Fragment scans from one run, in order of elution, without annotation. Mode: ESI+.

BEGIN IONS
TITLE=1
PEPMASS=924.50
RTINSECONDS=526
893.541 291
897.545 317
901.545 357
903.542 434
904.547 493
905.056 338
905.567 359
906.573 429
907.464 602
909.552 545
909.897 430
910.229 744
910.560 385
910.907 302
912.536 410
913.547 533
914.227 384
914.555 579
914.899 573
915.232 999
915.567 718
915.896 547
916.237 303
916.539 341
917.552 360
919.559 502
920.565 374
922.209 419
END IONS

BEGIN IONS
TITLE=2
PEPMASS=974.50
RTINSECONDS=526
949.046 56
950.570 66
951.273 65
951.484 461
951.919 144
952.249 207
952.477 233
952.585 185
952.921 99
953.256 70
953.494 99
953.581 76
956.924 89
957.552 172
958.542 151
959.571 107
960.571 140
961.099 86
961.553 73
964.242 62
964.576 95
965.556 59
966.579 68
968.578 80
969.577 72
971.378 999
972.376 494
972.572 56
END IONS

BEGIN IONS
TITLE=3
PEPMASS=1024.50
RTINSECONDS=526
989.273 389
989.611 489
998.985 283
999.279 339
1001.597 382
1003.568 305
1004.579 328
1007.559 427
1008.234 372
1009.320 999
1009.583 306
1010.328 396
1010.378 286
1011.620 405
1014.576 350
1015.393 275
1015.612 484
1016.369 471
1016.613 384
1018.379 308
1018.606 749
1019.269 428
1019.576 375
1019.969 406
1020.631 285
1020.953 340
1022.303 343
1022.567 264
END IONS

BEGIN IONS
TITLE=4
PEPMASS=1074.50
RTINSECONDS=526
1033.666 327
1034.575 467
1046.157 589
1050.493 382
1051.118 451
1051.467 488
1053.539 331
1053.985 346
1054.608 904
1055.095 523
1055.632 608
1056.578 607
1057.630 591
1058.580 420
1062.629 999
1063.308 420
1063.616 664
1064.662 314
1067.289 455
1067.488 316
1068.082 348
1068.616 577
1069.275 456
1070.268 314
1070.440 475
1070.597 649
1071.569 651
1072.626 474
END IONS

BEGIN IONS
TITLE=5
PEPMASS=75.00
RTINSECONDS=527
53.001 115
53.038 61
55.054 33
56.050 33
58.067 57
58.881 47
59.049 999
60.043 126
60.080 54
61.025 31
69.043 201
70.064 66
72.081 71
73.062 34
END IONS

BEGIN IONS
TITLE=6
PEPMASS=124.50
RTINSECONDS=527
53.005 57
57.069 52
58.066 606
59.050 263
59.073 136
61.029 45
65.039 139
69.070 111
70.066 48
72.082 103
73.066 219
77.039 80
78.041 49
84.960 48
91.055 122
93.068 55
100.075 68
107.073 122
109.011 63
109.075 79
111.081 44
113.107 53
118.088 999
119.089 53
120.042 47
121.028 98
121.092 57
122.098 98
END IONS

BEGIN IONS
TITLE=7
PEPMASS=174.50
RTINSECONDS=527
55.055 251
59.049 317
65.038 387
67.054 257
73.065 381
77.038 456
79.054 300
84.960 511
91.055 315
93.070 473
105.069 330
107.048 450
107.087 250
115.054 431
116.053 251
118.085 288
133.067 259
134.061 334
135.043 672
135.101 382
142.997 250
143.084 249
145.064 250
149.025 999
163.043 647
170.096 252
171.151 273
172.111 525
END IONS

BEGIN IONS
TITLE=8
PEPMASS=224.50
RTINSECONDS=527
57.071 115
69.071 116
77.039 131
91.053 139
93.068 103
111.118 122
120.080 227
121.065 173
129.069 143
130.032 180
141.000 231
145.098 105
147.077 128
149.023 777
158.026 198
159.066 245
165.054 263
177.054 202
177.125 161
187.117 100
205.125 141
205.158 999
206.164 174
207.170 170
217.106 244
219.177 210
220.181 504
222.111 188
END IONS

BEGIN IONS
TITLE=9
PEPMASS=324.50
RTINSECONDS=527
73.030 118
87.045 59
89.059 574
112.896 98
124.080 84
133.086 726
134.089 63
155.098 143
163.094 62
175.096 111
177.111 517
197.926 57
199.124 172
221.138 230
243.151 176
265.164 115
283.172 74
287.113 84
301.134 212
309.193 91
315.155 89
317.118 126
317.190 119
318.112 65
318.195 999
318.695 348
319.196 132
321.129 67
END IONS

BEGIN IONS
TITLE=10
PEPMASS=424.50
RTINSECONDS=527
87.043 285
89.060 999
112.896 299
131.075 214
133.086 989
149.023 337
177.113 283
185.115 304
187.130 175
195.122 237
207.032 429
221.085 457
235.135 170
281.046 214
287.153 206
295.102 264
341.017 265
365.151 161
399.261 850
400.256 274
404.232 181
405.148 203
409.180 419
412.746 226
413.249 777
415.257 302
416.293 303
421.246 240
END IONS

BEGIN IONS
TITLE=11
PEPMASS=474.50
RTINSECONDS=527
89.058 551
133.084 877
147.064 249
155.069 193
177.110 458
195.121 286
221.084 317
239.145 237
281.053 219
283.173 193
295.102 203
327.201 199
341.016 837
342.017 311
369.116 290
429.090 533
430.091 254
431.084 284
435.244 222
445.114 999
446.117 545
453.211 296
455.247 196
457.264 950
457.765 255
459.277 388
465.777 424
469.187 198
END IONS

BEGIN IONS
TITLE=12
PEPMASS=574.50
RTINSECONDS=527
89.061 95
133.086 256
177.111 113
528.322 96
542.279 151
543.300 249
547.336 424
548.351 166
550.346 105
555.301 135
556.313 113
557.335 160
560.328 256
561.351 169
562.287 158
562.351 187
562.832 136
563.354 169
564.364 999
565.366 225
566.363 158
567.026 162
567.283 129
567.361 173
569.326 185
570.367 126
572.368 480
572.870 275
END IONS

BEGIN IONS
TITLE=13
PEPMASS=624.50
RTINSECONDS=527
89.060 73
133.086 170
177.113 84
221.083 56
355.070 192
356.073 67
357.066 56
587.328 202
591.355 351
592.357 112
593.354 51
603.374 54
604.045 71
604.365 233
605.358 89
606.343 105
608.383 999
609.385 353
610.179 224
610.390 80
611.178 159
612.184 151
613.176 75
613.349 110
618.886 54
619.394 77
620.368 52
622.367 69
END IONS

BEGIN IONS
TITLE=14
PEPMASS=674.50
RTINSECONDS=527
89.060 139
131.071 35
133.087 346
134.090 33
175.098 48
177.113 237
221.140 97
265.167 71
309.192 63
353.220 48
397.242 38
591.360 44
635.388 487
636.392 175
637.392 68
652.412 999
653.416 476
654.418 169
655.408 76
657.363 144
658.374 63
666.396 38
669.314 186
670.313 48
671.316 33
END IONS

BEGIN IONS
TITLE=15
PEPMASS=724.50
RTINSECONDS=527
701.394 67
702.395 31
713.334 157
714.336 46
717.363 999
718.369 370
719.376 255
720.388 78
END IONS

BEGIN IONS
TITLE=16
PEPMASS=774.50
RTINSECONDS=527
757.364 999
758.366 354
759.369 169
760.371 54
761.375 31
763.434 49
764.464 32
END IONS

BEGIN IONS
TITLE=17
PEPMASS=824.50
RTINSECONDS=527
794.498 136
795.008 133
797.488 72
798.837 83
799.166 87
800.501 71
801.393 999
802.391 431
802.496 75
802.823 71
803.399 243
803.497 79
803.832 127
804.169 122
804.400 85
804.501 126
807.469 177
808.496 140
808.835 86
811.505 95
812.497 90
814.488 94
816.477 99
819.436 75
821.507 107
821.852 78
822.179 76
822.495 113
END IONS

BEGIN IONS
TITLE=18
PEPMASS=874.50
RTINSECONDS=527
840.852 380
850.028 564
850.539 999
851.039 739
851.522 390
853.504 465
854.494 558
855.195 400
855.515 432
856.541 399
857.028 458
857.521 516
858.184 391
858.871 576
860.501 393
862.512 795
863.531 611
864.410 393
864.520 686
867.534 460
868.522 386
868.990 385
869.517 697
870.513 671
871.529 386
871.862 588
872.541 840
872.882 773
END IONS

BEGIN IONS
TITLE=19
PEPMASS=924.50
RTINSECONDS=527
900.552 299
901.544 298
902.522 353
904.565 473
905.054 299
905.557 870
906.065 669
906.220 320
906.553 481
907.448 662
908.220 382
909.563 502
909.902 641
910.235 587
910.559 426
910.912 321
912.053 300
912.547 300
913.566 342
914.894 999
915.227 784
915.565 715
915.902 428
916.548 308
919.554 379
919.890 463
920.569 352
921.524 330
END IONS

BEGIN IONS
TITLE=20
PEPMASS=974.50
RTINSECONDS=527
946.918 74
947.253 89
951.472 539
951.914 133
952.241 235
952.482 153
952.580 187
952.910 127
953.251 117
953.487 142
953.569 80
955.106 88
956.907 69
957.252 78
957.560 146
958.189 80
958.538 82
959.547 84
960.120 92
960.587 112
961.575 129
962.565 82
965.561 101
966.571 94
968.596 90
971.372 999
972.371 629
972.562 68
END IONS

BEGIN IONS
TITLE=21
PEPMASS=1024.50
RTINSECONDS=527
944.216 274
989.275 446
989.942 300
998.768 281
1001.107 281
1001.588 400
1001.927 253
1002.268 301
1002.601 418
1002.947 331
1004.241 546
1009.333 744
1009.504 323
1009.621 263
1010.340 352
1010.628 342
1011.319 294
1012.303 254
1013.578 577
1015.236 274
1015.403 303
1015.621 344
1016.089 254
1017.613 411
1018.594 999
1019.629 294
1020.302 410
1020.614 343
END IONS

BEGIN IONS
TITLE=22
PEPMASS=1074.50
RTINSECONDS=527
1042.625 393
1047.957 431
1048.646 451
1051.133 395
1051.441 411
1051.606 393
1052.777 581
1053.030 414
1053.279 939
1053.506 452
1053.760 622
1054.600 999
1055.621 755
1056.648 395
1056.737 377
1061.614 583
1062.634 586
1063.632 965
1064.648 942
1067.607 797
1068.190 376
1068.588 814
1068.981 493
1069.321 377
1069.581 606
1070.089 452
1070.624 646
1072.483 553
END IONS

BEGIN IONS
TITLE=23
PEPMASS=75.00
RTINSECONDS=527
53.003 161
53.043 42
55.055 85
58.027 55
58.065 104
59.052 999
60.049 106
60.082 45
61.038 165
69.046 191
70.068 60
72.081 57
73.067 53
END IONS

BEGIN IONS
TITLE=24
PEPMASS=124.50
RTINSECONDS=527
55.055 77
57.070 50
58.066 625
59.050 288
59.072 185
65.039 141
69.037 48
70.065 63
72.081 145
73.065 183
77.040 75
79.055 119
81.071 68
89.062 51
91.052 61
93.065 67
108.082 44
109.067 44
109.101 51
114.092 65
115.055 72
117.064 67
118.087 999
119.090 43
120.084 47
121.033 173
122.032 47
122.098 167
END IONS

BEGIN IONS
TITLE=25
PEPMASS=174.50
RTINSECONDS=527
59.049 167
69.070 185
73.064 159
79.052 153
81.071 196
84.958 226
89.059 188
91.054 213
95.051 177
105.068 264
107.084 174
112.896 169
118.084 182
121.029 150
133.064 178
135.043 649
135.101 206
147.082 155
149.023 999
155.107 164
157.087 158
159.076 154
162.057 150
162.113 266
163.040 342
163.122 208
164.041 145
170.095 267
END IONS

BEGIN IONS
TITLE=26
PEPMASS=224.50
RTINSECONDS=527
69.071 126
77.040 120
91.054 154
93.071 228
119.051 133
120.082 223
121.067 228
129.066 200
130.031 166
132.076 115
133.067 136
145.103 136
149.025 999
149.061 115
159.065 307
163.079 155
165.056 352
173.092 124
177.055 145
177.127 202
185.125 128
189.138 117
204.140 129
205.159 636
217.108 292
219.178 193
220.184 176
222.113 190
END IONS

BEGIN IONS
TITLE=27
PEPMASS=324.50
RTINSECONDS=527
73.030 145
87.044 99
89.060 757
98.984 74
102.069 63
112.896 86
124.082 83
131.077 63
133.087 999
149.023 70
155.101 115
177.113 553
189.129 72
197.930 76
199.127 140
221.140 156
237.086 67
239.151 73
265.167 74
285.190 62
301.124 93
304.215 94
305.152 76
307.248 62
317.119 141
318.198 702
318.700 170
319.203 87
END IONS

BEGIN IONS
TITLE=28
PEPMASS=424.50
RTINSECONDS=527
89.059 467
112.894 181
133.085 761
149.023 273
155.071 152
177.113 227
195.115 158
207.032 263
221.083 223
281.051 217
283.171 245
295.103 223
327.198 279
341.018 164
391.194 224
391.738 217
399.254 999
401.200 171
404.235 244
404.733 187
409.185 385
411.204 172
412.744 280
413.237 544
414.266 313
415.246 289
421.243 616
422.239 266
END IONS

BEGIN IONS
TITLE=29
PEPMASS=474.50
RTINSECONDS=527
89.058 675
133.084 933
147.064 346
177.109 409
195.121 244
221.086 261
239.147 390
283.173 190
287.150 257
327.202 205
341.017 944
343.017 256
369.119 319
371.225 247
429.085 591
430.091 239
435.247 236
445.119 999
446.117 415
447.117 288
451.205 203
453.205 282
457.264 586
457.766 214
458.268 214
459.285 325
465.777 364
466.273 203
END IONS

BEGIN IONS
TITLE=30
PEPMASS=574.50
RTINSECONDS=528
89.058 153
133.085 279
177.112 153
543.299 142
547.329 278
548.332 118
550.343 106
550.818 151
551.329 139
553.215 147
554.333 123
560.327 368
561.336 236
561.780 153
562.337 315
562.687 99
563.358 170
564.357 999
565.358 240
566.351 162
567.025 125
567.271 179
567.358 250
569.274 187
570.366 188
571.350 158
572.364 396
572.861 300
END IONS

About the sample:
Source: Homo sapiens
Mass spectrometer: TripleTOF 5600+
Study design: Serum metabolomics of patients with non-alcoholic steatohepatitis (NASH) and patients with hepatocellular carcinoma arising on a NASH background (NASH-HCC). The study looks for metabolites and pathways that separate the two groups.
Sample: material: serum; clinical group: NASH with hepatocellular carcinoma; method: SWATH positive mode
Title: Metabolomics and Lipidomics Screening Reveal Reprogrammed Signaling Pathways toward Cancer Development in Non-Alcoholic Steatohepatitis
